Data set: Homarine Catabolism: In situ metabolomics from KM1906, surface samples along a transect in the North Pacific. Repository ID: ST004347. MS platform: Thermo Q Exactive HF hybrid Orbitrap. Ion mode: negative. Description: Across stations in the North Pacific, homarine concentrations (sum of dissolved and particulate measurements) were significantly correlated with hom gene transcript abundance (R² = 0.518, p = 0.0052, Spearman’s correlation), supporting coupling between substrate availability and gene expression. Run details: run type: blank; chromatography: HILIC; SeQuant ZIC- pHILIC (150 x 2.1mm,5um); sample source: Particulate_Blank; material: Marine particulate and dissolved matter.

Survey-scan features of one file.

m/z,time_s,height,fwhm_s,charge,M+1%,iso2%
188.093,201,6.9e4,6,-,-,-
312.172,201,6.6e4,9,-,-,-
265.157,201,5.6e4,15,-,-,-
80.916,202,1.9e5,131,-,-,-
215.083,202,7.8e4,10,-,-,-
288.909,203,1.1e5,99,-,-,-
212.018,203,9.5e4,21,-,-,-
95.024,203,5.8e4,13,-,-,-
82.040,204,2.3e5,4,-,-,-
209.934,204,6.0e4,8,-,-,-
257.240,204,5.0e4,8,-,-,-
136.948,205,7.0e4,38,-,-,-
110.975,205,2.9e5,17,-,-,-
186.006,205,1.5e5,19,-,-,-
227.082,205,1.1e5,13,-,-,-
265.148,205,7.2e4,75,-,-,-
285.271,205,6.6e4,17,-,-,-
124.031,205,5.8e4,14,-,-,-
115.003,206,6.2e4,7,-,-,-
173.081,206,5.8e4,19,-,-,-
168.999,207,7.6e4,15,-,-,-
233.924,207,6.7e4,9,-,-,-
219.175,207,6.2e4,18,-,-,-
61.036,207,5.9e4,15,-,-,-
116.933,208,1.9e5,17,-,-,-
122.967,209,8.5e4,22,-,-,-
171.102,209,7.8e4,5,-,-,-
169.069,210,1.5e5,24,-,-,-
560.876,210,6.8e4,12,-,-,-
132.056,211,2.2e5,16,-,-,-
82.953,211,1.7e5,17,-,-,-
82.029,211,8.8e4,5,-,-,-
227.058,211,8.1e4,99,-,-,-
156.943,211,7.7e4,66,-,-,-
171.066,211,7.6e4,13,-,-,-
253.217,211,7.3e4,11,-,-,-
200.002,212,8.3e4,27,-,-,-
123.988,212,4.9e4,14,-,-,-
473.283,213,2.7e5,94,-,-,-
292.192,213,7.9e4,28,-,-,-
164.035,214,5.5e4,8,-,-,-
201.113,215,8.6e4,73,-,-,-
276.932,216,7.5e4,29,-,-,-
283.630,216,5.9e4,16,-,-,-
117.055,216,5.9e4,10,-,-,-
61.018,217,2.1e5,6,-,-,-
146.024,217,7.5e4,33,-,-,-
212.235,217,1.6e5,9,-,-,-
337.331,217,8.8e4,28,-,-,-
65.997,218,1.0e5,7,-,-,-
74.990,219,5.1e4,10,-,-,-
114.935,220,2.7e5,4,-,-,-
107.035,220,2.5e5,6,-,-,-
82.040,220,1.7e5,25,-,-,-
92.024,220,1.1e5,5,-,-,-
198.954,220,1.0e5,117,-,-,-
123.055,220,1.0e5,26,-,-,-
65.013,220,7.8e4,21,-,-,-
115.003,220,6.7e4,10,-,-,-
257.925,220,5.0e4,12,-,-,-
233.924,220,4.3e4,6,-,-,-
112.998,221,6.1e4,26,-,-,-
171.102,222,8.1e4,33,-,-,-
111.936,222,5.5e4,15,-,-,-
71.013,223,8.6e4,19,-,-,-
61.036,223,6.9e4,9,-,-,-
185.154,223,4.5e4,4,-,-,-
96.969,224,9.2e4,24,-,-,-
194.076,225,5.7e4,11,-,-,-
212.235,226,2.7e5,10,-,-,-
211.912,226,2.6e5,5,-,-,-
94.931,227,7.6e4,14,-,-,-
140.965,227,5.5e4,10,-,-,-
212.240,228,1.3e5,5,-,-,-
132.056,229,9.3e4,14,-,-,-
129.055,230,1.1e5,15,-,-,-
265.157,230,8.0e4,17,-,-,-
114.019,230,7.6e4,6,-,-,-
124.037,230,4.9e4,9,-,-,-
335.902,230,4.5e4,15,-,-,-
107.049,230,4.5e4,6,-,-,-
116.933,231,1.7e5,41,-,-,-
93.017,231,4.9e4,10,-,-,-
115.039,232,2.5e5,90,-,-,-
298.914,232,6.2e4,8,-,-,-
88.003,232,5.8e4,21,-,-,-
95.028,232,4.9e4,7,-,-,-
68.013,233,8.4e4,21,-,-,-
337.331,233,8.1e4,21,-,-,-
134.035,233,7.5e4,11,-,-,-
148.051,233,4.8e4,6,-,-,-
283.630,233,4.4e4,5,-,-,-
215.092,234,9.0e4,25,-,-,-
212.017,235,1.1e5,21,-,-,-
158.126,236,5.8e4,5,-,-,-
101.023,237,6.9e4,28,-,-,-
219.175,237,5.4e4,12,-,-,-
165.040,237,4.0e4,6,-,-,-
94.029,237,4.0e4,7,-,-,-
474.286,238,8.6e4,80,-,-,-
112.985,238,5.2e4,13,-,-,-
224.038,238,4.6e4,6,-,-,-
269.249,239,1.2e5,86,-,-,-
117.055,239,5.6e4,13,-,-,-
233.924,240,6.6e4,10,-,-,-
140.965,240,4.7e4,8,-,-,-
61.001,240,1.0e5,7,-,-,-
88.039,240,5.4e4,12,-,-,-
122.967,241,4.8e4,7,-,-,-
238.128,242,8.3e4,55,-,-,-
129.018,242,7.0e4,13,-,-,-
115.003,243,5.7e4,18,-,-,-
212.132,244,9.9e4,58,-,-,-
265.157,245,6.2e4,7,-,-,-
129.091,246,1.7e5,224,-,-,-
132.056,246,9.3e4,18,-,-,-
134.035,246,7.6e4,10,-,-,-
123.055,246,7.3e4,16,-,-,-
75.993,246,4.3e4,6,-,-,-
71.013,247,1.0e5,48,-,-,-
93.017,247,7.2e4,16,-,-,-
131.070,247,6.4e4,10,-,-,-
143.071,247,4.7e4,10,-,-,-
126.904,248,1.6e5,18,-,-,-
248.080,248,1.3e5,21,-,-,-
95.983,248,6.4e4,16,-,-,-
212.240,249,1.2e5,25,-,-,-
117.018,249,7.2e4,27,-,-,-
257.925,249,7.0e4,8,-,-,-
185.154,249,5.5e4,10,-,-,-
165.019,251,7.4e4,40,-,-,-
61.036,251,6.9e4,37,-,-,-
95.028,252,5.0e4,6,-,-,-
61.017,253,2.6e5,19,-,-,-
157.011,253,9.3e4,65,-,-,-
120.056,253,5.0e4,7,-,-,-
135.035,254,7.7e4,66,-,-,-
253.217,254,6.2e4,10,-,-,-
146.965,255,2.6e5,20,-,-,-
298.914,255,5.8e4,6,-,-,-
285.271,255,5.1e4,13,-,-,-
77.968,256,2.7e5,404,-,-,-
210.946,256,2.0e5,11,-,-,-
312.172,256,5.9e4,6,-,-,-
61.027,256,4.4e4,4,-,-,-
283.631,256,4.2e4,14,-,-,-
209.949,257,2.5e5,12,-,-,-
227.081,257,9.9e4,13,-,-,-
337.331,257,7.9e4,22,-,-,-
326.188,257,6.1e4,27,-,-,-
201.113,258,7.3e4,10,-,-,-
237.950,258,7.2e4,34,-,-,-
123.901,258,6.4e4,6,-,-,-
64.988,258,4.6e4,10,-,-,-
261.096,259,1.7e5,31,-,-,-
147.962,259,1.5e5,10,-,-,-
61.001,259,1.5e5,13,-,-,-
93.044,259,4.5e4,10,-,-,-
63.991,260,1.7e5,20,-,-,-
82.040,260,1.3e5,8,-,-,-
65.013,260,9.1e4,7,-,-,-
74.993,262,2.4e5,13,-,-,-
314.929,262,1.3e5,30,-,-,-
236.951,264,1.9e5,29,-,-,-
61.027,264,4.6e4,6,-,-,-
227.057,266,8.0e4,45,-,-,-
96.969,268,7.4e4,21,-,-,-
265.157,268,6.3e4,15,-,-,-
129.060,268,4.2e4,6,-,-,-
136.948,269,5.3e4,14,-,-,-
172.007,272,3.9e4,10,-,-,-
139.032,274,1.3e5,25,-,-,-
115.003,274,5.0e4,16,-,-,-
157.086,274,4.8e4,11,-,-,-
227.079,275,9.6e4,31,-,-,-
107.035,276,2.8e5,6,-,-,-
91.021,276,2.8e5,60,-,-,-
132.056,276,2.4e5,5,-,-,-
91.029,276,1.9e5,8,-,-,-
82.029,276,1.3e5,8,-,-,-
145.050,276,1.2e5,19,-,-,-
65.997,276,1.1e5,16,-,-,-
92.024,276,1.0e5,24,-,-,-
180.093,276,9.2e4,34,-,-,-
95.024,276,8.2e4,11,-,-,-
276.932,276,6.6e4,18,-,-,-
165.019,276,6.4e4,4,-,-,-
74.024,276,3.9e4,7,-,-,-
188.093,276,6.4e4,21,-,-,-
75.993,276,6.1e4,11,-,-,-
93.017,276,5.0e4,10,-,-,-
87.008,277,4.3e4,17,-,-,-
219.175,278,6.0e4,17,-,-,-
143.071,278,5.2e4,18,-,-,-
178.081,278,4.7e4,9,-,-,-
112.998,279,7.4e4,21,-,-,-
124.045,279,3.6e4,9,-,-,-
164.035,280,6.1e4,10,-,-,-
75.008,281,2.3e5,16,-,-,-
64.000,281,1.3e5,28,-,-,-
157.086,281,6.7e4,6,-,-,-
215.092,282,9.5e4,52,-,-,-
241.218,282,9.2e4,162,-,-,-
326.188,283,7.4e4,6,-,-,-
100.039,283,5.3e4,5,-,-,-
212.240,284,1.3e5,20,-,-,-
180.090,284,5.9e4,14,-,-,-
76.990,284,4.9e4,7,-,-,-
165.019,285,8.0e4,18,-,-,-
94.931,285,6.4e4,30,-,-,-
257.925,287,6.4e4,6,-,-,-
107.035,288,2.7e5,5,-,-,-
212.236,288,1.9e5,8,-,-,-
132.056,288,1.4e5,11,-,-,-
63.991,288,5.4e4,6,-,-,-
63.961,289,6.8e4,44,-,-,-
209.934,289,4.6e4,11,-,-,-
82.040,289,1.5e5,6,-,-,-
120.056,289,1.3e5,9,-,-,-
227.075,289,1.0e5,33,-,-,-
68.013,289,9.6e4,11,-,-,-
105.045,289,9.0e4,7,-,-,-
248.080,289,8.2e4,39,-,-,-
95.024,289,5.8e4,6,-,-,-
94.000,289,5.6e4,13,-,-,-
114.935,290,2.7e5,9,-,-,-
74.990,290,1.6e5,20,-,-,-
301.160,290,6.4e4,5,-,-,-
129.055,291,6.8e4,18,-,-,-
157.086,291,4.3e4,10,-,-,-
123.901,292,7.6e4,55,-,-,-
94.997,292,6.5e4,25,-,-,-
283.630,292,5.6e4,9,-,-,-
76.990,292,4.3e4,6,-,-,-
136.948,295,4.1e4,7,-,-,-
117.018,296,6.1e4,13,-,-,-
140.965,296,5.9e4,20,-,-,-
337.331,297,7.9e4,51,-,-,-
233.924,297,5.8e4,21,-,-,-
88.003,297,4.6e4,10,-,-,-
115.003,298,5.6e4,31,-,-,-
74.993,299,2.8e5,44,-,-,-
285.271,299,4.7e4,7,-,-,-
172.121,300,1.2e5,23,-,-,-
212.133,301,1.0e5,30,-,-,-
276.932,301,7.5e4,35,-,-,-
61.001,302,1.8e5,22,-,-,-
103.039,302,8.4e4,42,-,-,-
168.989,302,5.6e4,7,-,-,-
257.240,302,5.3e4,7,-,-,-
227.058,303,5.6e4,10,-,-,-
211.912,304,2.9e5,6,-,-,-
61.017,304,2.8e5,8,-,-,-
107.035,304,2.7e5,4,-,-,-
212.235,304,2.1e5,8,-,-,-
120.056,304,1.5e5,6,-,-,-
94.931,304,9.3e4,6,-,-,-
134.035,304,5.8e4,6,-,-,-
185.154,305,4.9e4,10,-,-,-
292.892,306,1.3e5,50,-,-,-
172.007,307,5.7e4,16,-,-,-
312.173,308,5.5e4,10,-,-,-
112.998,308,4.8e4,6,-,-,-
474.286,309,7.7e4,50,-,-,-
114.935,310,2.6e5,35,-,-,-
122.967,310,6.9e4,40,-,-,-
115.039,311,2.0e5,31,-,-,-
336.899,311,1.6e5,53,-,-,-
123.055,311,7.7e4,42,-,-,-
88.039,311,5.7e4,5,-,-,-
411.090,311,4.6e4,8,-,-,-
61.001,312,1.3e5,7,-,-,-
76.990,312,5.2e4,16,-,-,-
82.040,312,9.0e4,12,-,-,-
82.029,312,7.4e4,12,-,-,-
134.972,312,7.0e4,85,-,-,-
72.992,312,5.8e4,14,-,-,-
165.040,312,4.8e4,5,-,-,-
79.956,313,5.2e4,17,-,-,-
227.070,314,9.5e4,16,-,-,-
414.876,314,5.0e4,5,-,-,-
219.175,315,6.1e4,15,-,-,-
265.157,315,5.6e4,11,-,-,-
117.018,316,8.5e4,25,-,-,-
156.943,316,7.4e4,49,-,-,-
151.039,316,4.3e4,10,-,-,-
87.008,317,7.3e4,17,-,-,-
192.911,317,5.5e4,16,-,-,-
65.997,317,4.8e4,8,-,-,-
211.912,320,2.7e5,5,-,-,-
212.235,320,2.1e5,5,-,-,-
94.931,320,1.0e5,10,-,-,-
227.075,321,8.9e4,18,-,-,-
298.914,321,7.5e4,18,-,-,-
312.172,322,4.7e4,14,-,-,-
88.039,322,6.7e4,23,-,-,-
124.050,324,4.7e4,21,-,-,-
471.943,325,1.7e5,7,-,-,-
91.029,326,1.9e5,5,-,-,-
114.019,326,5.3e4,11,-,-,-
100.039,326,5.2e4,5,-,-,-
212.240,327,1.2e5,24,-,-,-
414.876,327,5.1e4,9,-,-,-
74.993,328,2.4e5,19,-,-,-
101.023,330,1.9e5,82,-,-,-
199.007,330,9.9e4,160,-,-,-
292.192,330,9.1e4,82,-,-,-
277.145,330,4.9e4,6,-,-,-
95.975,331,1.9e5,110,-,-,-
276.932,331,8.0e4,22,-,-,-
233.924,331,6.2e4,17,-,-,-
241.218,332,9.3e4,34,-,-,-
135.035,332,6.8e4,62,-,-,-
141.000,333,2.9e5,107,-,-,-
227.071,333,1.2e5,11,-,-,-
157.011,333,9.3e4,62,-,-,-
111.019,333,8.5e4,12,-,-,-
95.024,333,6.7e4,7,-,-,-
172.007,333,6.2e4,9,-,-,-
257.925,333,4.7e4,8,-,-,-
107.035,333,2.8e5,4,-,-,-
91.029,333,2.7e5,5,-,-,-
82.040,333,2.7e5,5,-,-,-
65.013,333,2.2e5,6,-,-,-
92.024,333,2.1e5,8,-,-,-
132.056,333,2.0e5,5,-,-,-
68.013,333,1.5e5,10,-,-,-
120.056,333,1.4e5,7,-,-,-
82.029,333,1.3e5,4,-,-,-
123.055,333,9.2e4,10,-,-,-
140.985,333,7.8e4,39,-,-,-
61.027,333,5.0e4,9,-,-,-
157.086,333,4.9e4,7,-,-,-
71.013,334,5.4e4,32,-,-,-
91.980,334,4.9e4,5,-,-,-
112.998,335,8.5e4,27,-,-,-
117.018,335,7.7e4,41,-,-,-
114.935,336,2.4e5,18,-,-,-
411.090,336,7.8e4,25,-,-,-
151.039,336,5.6e4,6,-,-,-
227.067,337,9.7e4,25,-,-,-
61.036,337,7.2e4,19,-,-,-
61.037,337,6.2e4,17,-,-,-
139.937,337,4.1e4,15,-,-,-
94.029,337,4.1e4,6,-,-,-
91.021,338,2.5e5,181,-,-,-
168.989,338,5.4e4,6,-,-,-
197.050,339,1.0e5,31,-,-,-
188.093,339,7.3e4,26,-,-,-
95.068,340,1.3e5,17,-,-,-
72.992,340,5.4e4,24,-,-,-
100.039,340,4.6e4,8,-,-,-
96.008,343,7.9e4,41,-,-,-
88.039,343,7.3e4,34,-,-,-
74.993,344,2.3e5,13,-,-,-
339.200,345,1.4e5,27,-,-,-
560.875,345,5.2e4,8,-,-,-
212.131,346,1.0e5,6,-,-,-
312.172,346,6.7e4,9,-,-,-
91.029,347,2.7e5,7,-,-,-
132.056,347,2.6e5,6,-,-,-
68.013,347,1.6e5,11,-,-,-
65.997,347,1.4e5,10,-,-,-
120.056,347,1.3e5,6,-,-,-
136.051,347,1.3e5,6,-,-,-
82.029,347,1.2e5,10,-,-,-
105.045,347,9.7e4,11,-,-,-
201.113,347,8.3e4,38,-,-,-
124.051,347,7.1e4,10,-,-,-
87.008,347,4.9e4,23,-,-,-
95.024,347,4.8e4,20,-,-,-
112.985,348,5.6e4,20,-,-,-
123.901,348,5.5e4,34,-,-,-
65.013,349,2.3e5,6,-,-,-
81.045,349,1.2e5,10,-,-,-
148.051,349,9.5e4,5,-,-,-
150.066,349,7.5e4,5,-,-,-
110.035,349,7.0e4,12,-,-,-
158.126,349,5.8e4,7,-,-,-
114.019,349,5.3e4,12,-,-,-
174.962,350,6.2e4,21,-,-,-
76.990,350,5.6e4,17,-,-,-
253.217,350,5.4e4,7,-,-,-
117.055,351,6.0e4,10,-,-,-
474.843,351,5.0e4,11,-,-,-
143.070,351,4.7e4,8,-,-,-
144.110,352,3.5e4,11,-,-,-
212.235,353,1.7e5,9,-,-,-
215.082,353,4.5e4,6,-,-,-
61.001,355,9.7e4,7,-,-,-
241.218,355,7.1e4,11,-,-,-
236.953,355,3.9e4,6,-,-,-
298.914,356,5.9e4,9,-,-,-
276.932,357,6.9e4,19,-,-,-
292.192,358,8.8e4,38,-,-,-
139.937,358,6.4e4,24,-,-,-
115.039,360,1.3e5,45,-,-,-
111.019,360,6.3e4,7,-,-,-
273.884,360,5.0e4,9,-,-,-
233.924,361,7.6e4,25,-,-,-
